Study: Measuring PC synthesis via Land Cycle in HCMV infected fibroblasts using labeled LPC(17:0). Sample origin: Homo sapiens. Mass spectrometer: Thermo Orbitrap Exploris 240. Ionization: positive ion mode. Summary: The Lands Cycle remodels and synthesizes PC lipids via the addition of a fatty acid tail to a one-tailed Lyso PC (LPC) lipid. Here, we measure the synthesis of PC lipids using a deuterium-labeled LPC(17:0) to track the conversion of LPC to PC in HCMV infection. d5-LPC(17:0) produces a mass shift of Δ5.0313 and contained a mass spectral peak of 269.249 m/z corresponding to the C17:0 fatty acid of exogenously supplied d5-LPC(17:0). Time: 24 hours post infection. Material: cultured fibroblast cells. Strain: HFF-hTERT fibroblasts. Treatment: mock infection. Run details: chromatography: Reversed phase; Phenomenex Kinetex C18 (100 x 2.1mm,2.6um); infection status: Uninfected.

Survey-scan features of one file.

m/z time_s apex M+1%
798.090 481 1.3e5 -
809.622 481 1.1e5 -
872.567 481 2.9e5 -
718.634 481 2.0e5 -
612.181 481 1.7e5 -
422.217 481 1.5e5 -
837.663 481 1.3e5 -
834.238 481 1.0e5 -
624.545 481 9.6e4 -
773.651 482 5.5e5 48
568.566 482 3.6e5 -
946.573 482 3.4e5 37
823.098 482 3.3e5 -
822.124 482 3.3e5 69
584.525 482 2.8e5 -
467.409 482 2.4e5 -
589.480 482 2.3e5 -
886.571 482 2.2e5 -
579.402 482 2.1e5 -
848.613 482 1.7e5 -
464.264 482 1.5e5 -
774.627 483 4.5e5 -
800.108 483 2.5e5 -
549.488 483 2.4e5 -
759.608 483 2.4e5 -
940.555 483 2.3e5 -
804.588 483 1.5e5 -
542.426 483 1.5e5 -
550.352 483 1.4e5 -
827.575 484 3.9e5 48
851.634 484 2.1e5 -
930.546 484 1.4e5 -
704.558 485 5.8e5 -
734.606 485 2.6e5 68
668.618 485 2.2e5 -
849.620 485 1.5e5 -
832.652 485 1.4e5 -
503.356 485 1.2e5 -
585.528 485 1.1e5 -
1202.792 485 4.6e5 72
758.605 485 3.3e5 -
1118.791 485 3.2e5 -
884.552 485 2.7e5 -
889.649 485 2.1e5 -
279.093 485 1.1e5 -
1153.828 486 3.3e5 -
1174.758 486 2.5e5 -
982.716 486 2.1e5 -
685.617 486 2.1e5 -
802.677 486 2.0e5 -
812.104 486 1.8e5 -
726.541 486 1.5e5 -
833.238 486 1.2e5 -
941.559 486 1.2e5 -
601.486 486 1.0e5 -
831.694 487 1.8e5 -
888.647 488 4.3e5 -
785.625 488 1.2e5 -
803.574 489 3.0e5 -
910.569 489 2.4e5 -
706.574 489 1.9e5 -
799.541 489 1.7e5 -
904.617 489 1.3e5 89
778.589 489 1.3e5 -
531.271 489 1.2e5 -
593.598 489 5.4e5 52
888.586 489 5.0e5 43
756.579 489 3.8e5 -
946.740 489 2.1e5 -
918.708 489 2.0e5 80
852.569 489 1.6e5 -
891.588 489 1.5e5 -
835.525 489 1.5e5 -
603.534 489 1.3e5 -
694.495 490 2.4e5 -
761.712 490 2.3e5 -
736.506 490 1.7e5 -
577.480 490 1.2e5 -
536.165 490 9.6e4 -
822.622 490 9.4e4 -
766.654 491 5.9e5 53
774.537 491 4.7e5 43
652.671 491 3.7e5 -
837.683 491 3.6e5 53
823.639 491 2.8e5 -
885.785 491 2.4e5 -
587.548 491 1.9e5 -
536.400 491 1.6e5 -
638.571 491 1.1e5 -
634.540 491 1.1e5 -
517.447 491 9.8e4 -
740.556 491 8.7e4 -
664.624 491 7.7e4 -
610.540 492 3.2e5 -
904.600 492 2.4e5 -
784.621 492 2.4e5 -
771.636 492 2.3e5 -
847.624 492 2.0e5 -
702.543 492 1.3e5 -
489.415 492 9.9e4 -
802.572 493 4.5e5 -
824.554 493 1.6e5 -
820.641 493 7.8e4 -
624.236 494 5.3e5 45
842.563 494 4.5e5 45
876.669 494 3.4e5 -
615.496 494 2.6e5 -
848.637 494 2.6e5 -
575.503 494 2.2e5 50
694.634 494 1.9e5 63
911.801 494 5.3e5 54
630.618 494 3.0e5 -
1296.364 494 2.2e5 73
1138.818 494 1.8e5 -
824.642 494 1.2e5 -
684.556 494 1.0e5 -
402.208 494 7.5e4 -
764.606 495 3.3e5 -
853.649 495 2.1e5 -
921.590 495 8.6e4 -
869.606 495 8.6e4 -
825.683 496 4.7e5 62
824.615 496 4.0e5 -
778.572 496 3.2e5 -
760.621 496 2.7e5 -
872.636 496 1.6e5 -
846.657 496 8.4e4 -
564.431 497 2.5e5 -
682.634 497 9.7e4 -
846.597 497 7.1e4 -
660.556 498 1.8e5 -
460.306 498 1.1e5 -
377.196 498 8.3e4 -
790.572 498 8.1e4 -
796.582 498 4.4e5 49
846.621 498 2.6e5 -
1150.817 498 2.3e5 78
877.636 498 2.1e5 44
626.587 498 2.0e5 -
1172.800 498 1.5e5 -
258.270 498 9.3e4 -
644.597 498 7.8e4 -
822.636 499 5.3e5 -
786.681 499 4.0e5 -
808.663 499 3.2e5 67
780.634 499 1.7e5 -
776.605 499 1.4e5 -
867.608 499 9.1e4 -
852.646 500 4.1e5 -
636.556 500 3.9e5 49
851.638 500 3.7e5 -
971.640 500 2.8e5 63
601.519 500 2.7e5 -
641.511 500 2.6e5 58
854.625 500 1.2e5 -
674.504 500 9.6e4 -
636.592 501 5.2e5 52
576.571 501 5.2e5 32
1215.992 501 4.7e5 106
836.166 501 3.6e5 -
597.509 501 3.5e5 -
1022.746 501 2.7e5 -
720.650 501 2.4e5 -
921.646 501 1.8e5 -
722.511 501 1.8e5 -
818.563 501 1.4e5 -
560.479 501 1.2e5 -
873.639 501 1.1e5 -
872.732 501 1.0e5 -
558.421 501 9.9e4 -
879.672 501 9.4e4 -
897.636 502 3.5e5 46
1000.764 502 2.7e5 -
1244.024 502 2.2e5 64
594.582 502 2.0e5 -
687.478 502 1.8e5 -
737.712 502 1.5e5 -
693.563 502 1.3e5 -
720.553 502 1.0e5 -
886.628 502 1.0e5 -
596.597 502 1.0e5 -
865.146 502 7.6e4 -
893.624 502 3.8e5 61
841.590 502 1.6e5 -
840.587 502 1.6e5 -
933.632 502 1.0e5 -
748.621 503 6.3e5 48
820.663 503 4.9e5 49
812.697 503 4.1e5 -
663.496 503 4.0e5 46
806.605 503 3.2e5 49
890.662 503 3.1e5 73
834.678 503 2.7e5 -
839.679 503 2.6e5 54
669.577 503 1.9e5 -
203.086 503 1.2e5 -
828.647 504 5.9e5 54
798.681 504 4.0e5 56
920.642 504 3.2e5 -
724.645 504 2.8e5 29
762.589 504 2.2e5 -
1033.610 504 1.3e5 -
440.358 504 9.6e4 -
890.743 504 8.5e4 -
869.560 504 6.5e4 -
670.634 505 6.4e5 55
203.081 505 2.7e5 -
313.274 505 2.7e5 -
806.649 505 2.2e5 -
965.623 505 1.8e5 -
426.319 505 1.8e5 -
721.718 505 1.6e5 44
828.587 505 1.2e5 -
856.618 505 1.1e5 -
1039.628 505 9.2e4 -
768.552 505 6.3e4 -
770.568 505 5.5e4 -
620.597 506 6.3e5 47
822.598 506 3.7e5 50
844.579 506 1.6e5 -
843.655 506 1.3e5 85
341.269 506 9.6e4 -
210.121 506 7.8e4 -
754.573 506 7.8e4 -
507.365 506 6.8e4 -
341.305 506 6.1e4 -
551.551 507 2.4e5 37
824.696 507 1.9e5 46
846.678 507 1.4e5 -
767.658 507 6.3e4 -
866.603 507 1.0e5 49
750.542 507 9.6e4 -
546.360 507 7.8e4 -
454.374 507 7.6e4 -
509.457 507 7.4e4 -
610.410 507 7.0e4 -
763.728 508 5.9e5 55
684.590 508 5.6e5 43
380.352 508 2.9e5 -
749.712 508 1.5e5 -
720.553 508 7.9e4 -
579.535 509 1.8e5 -
861.681 509 1.5e5 -
619.527 509 1.3e5 46
578.587 509 1.2e5 -
750.627 509 1.0e5 -
840.727 509 1.0e5 -
648.629 509 8.7e4 -
776.642 509 8.7e4 -
789.685 510 5.5e5 78
804.587 510 3.1e5 50
756.634 510 1.7e5 42
765.643 510 1.3e5 -
882.634 510 9.1e4 -
605.550 510 8.1e4 -
788.543 510 7.5e4 -
1164.833 511 3.1e5 54
339.289 511 2.2e5 -
634.613 511 1.7e5 -
633.485 511 1.6e5 34
596.597 511 1.5e5 -
791.635 511 1.5e5 -
682.634 511 1.2e5 -
358.368 511 8.0e4 -
827.572 511 6.7e4 -
774.637 511 5.0e5 57
890.602 511 1.9e5 48
1186.815 511 1.8e5 68
1369.383 511 1.5e5 -
819.656 511 7.0e4 -
462.266 511 6.3e4 -
593.466 511 6.1e4 -
402.208 511 5.8e4 -
640.551 511 5.7e4 -
773.729 512 3.6e5 43
748.527 512 3.0e5 62
716.676 512 1.7e5 40
733.718 512 1.7e5 -
928.639 512 1.5e5 -
601.486 512 1.1e5 -
850.630 512 9.9e4 -
912.584 512 8.8e4 -
632.582 512 8.7e4 -
840.573 512 7.2e4 -
722.527 512 6.2e4 -
694.591 513 1.8e5 -
808.621 513 1.1e5 51
637.538 513 1.1e5 -
684.569 513 1.0e5 -
822.681 513 7.3e4 -
780.552 513 4.9e4 -
823.665 514 2.8e5 53
784.666 514 8.2e4 -
732.590 514 7.0e4 -
824.652 515 4.0e5 -
622.613 515 9.3e4 -
773.652 515 8.0e4 -
904.639 516 3.4e5 49
854.662 516 2.0e5 -
666.639 516 2.0e5 -
590.587 516 1.5e5 -
866.743 516 1.0e5 -
926.621 516 9.8e4 -
623.501 516 7.8e4 -
503.356 516 6.9e4 -
758.605 516 4.4e5 45
913.816 516 3.6e5 79
780.587 516 2.6e5 38
782.650 516 1.9e5 44
848.613 516 1.1e5 -
643.527 517 5.7e5 49
850.652 517 2.3e5 -
878.685 517 2.2e5 53
632.634 517 2.2e5 57
848.652 517 1.5e5 46
902.666 517 1.3e5 -
860.674 517 1.2e5 -
663.553 517 1.2e5 49
922.690 517 1.1e5 -
742.692 517 1.1e5 68
650.645 517 7.4e4 -
802.569 517 7.3e4 -
882.657 517 6.7e4 -
796.665 517 5.1e4 -
722.665 518 4.1e5 42
774.542 518 1.3e5 72
920.671 518 1.1e5 -
898.689 518 1.0e5 -
916.678 518 9.2e4 -
600.556 518 7.4e4 -
502.293 518 7.0e4 -
708.649 518 6.8e4 -
760.621 518 6.7e4 -
517.447 518 5.1e4 -
656.595 519 4.6e5 33
603.535 519 4.3e5 43
800.652 519 1.6e5 54
735.733 519 1.4e5 72
855.666 519 1.1e5 -
490.389 519 6.3e4 -
277.180 519 5.2e4 -
750.543 520 4.3e5 63
694.718 520 3.5e5 49
838.712 520 3.0e5 50
860.694 520 2.7e5 74
825.656 520 2.5e5 -
930.654 520 1.9e5 56
565.519 520 1.3e5 -
713.586 520 1.0e5 -
684.650 520 9.9e4 49
605.512 520 9.2e4 -
952.636 520 7.8e4 -
942.654 520 5.1e4 -
662.572 520 4.1e5 45
784.621 520 2.3e5 42
667.527 520 2.2e5 62
746.665 520 2.0e5 42
849.681 520 1.3e5 -
645.545 520 7.7e4 -
845.671 520 6.1e4 -
790.654 521 1.5e5 53
806.603 521 1.3e5 50
892.759 522 7.8e4 -
702.543 522 5.6e4 -
772.273 522 5.2e4 -
808.665 523 2.0e5 61
924.704 523 1.2e5 64
846.681 523 1.1e5 53
946.686 523 9.5e4 68
288.922 523 7.8e4 -
672.629 523 6.4e4 -
688.587 524 9.4e4 -
1002.780 524 7.8e4 -
874.748 524 7.1e4 -
405.210 524 5.8e4 -
706.613 525 2.2e5 55
689.587 525 1.1e5 -
776.558 525 5.9e4 -
626.572 525 5.7e4 -
836.694 525 2.2e5 -
814.711 525 1.9e5 -
642.618 526 1.0e5 -
660.628 526 1.0e5 -
802.632 527 4.1e5 66
824.614 527 1.9e5 53
893.681 527 1.7e5 26
846.595 527 7.3e4 -
918.654 528 9.9e4 68
723.733 529 6.2e5 56
721.595 529 3.3e5 46
749.729 529 2.4e5 39
716.640 529 1.6e5 51
922.658 529 1.5e5 48
681.602 529 1.3e5 -
586.592 529 1.2e5 -
800.733 529 1.2e5 -
709.718 529 1.1e5 -
899.651 529 8.7e4 -
875.655 529 6.9e4 -
905.668 529 3.6e5 49
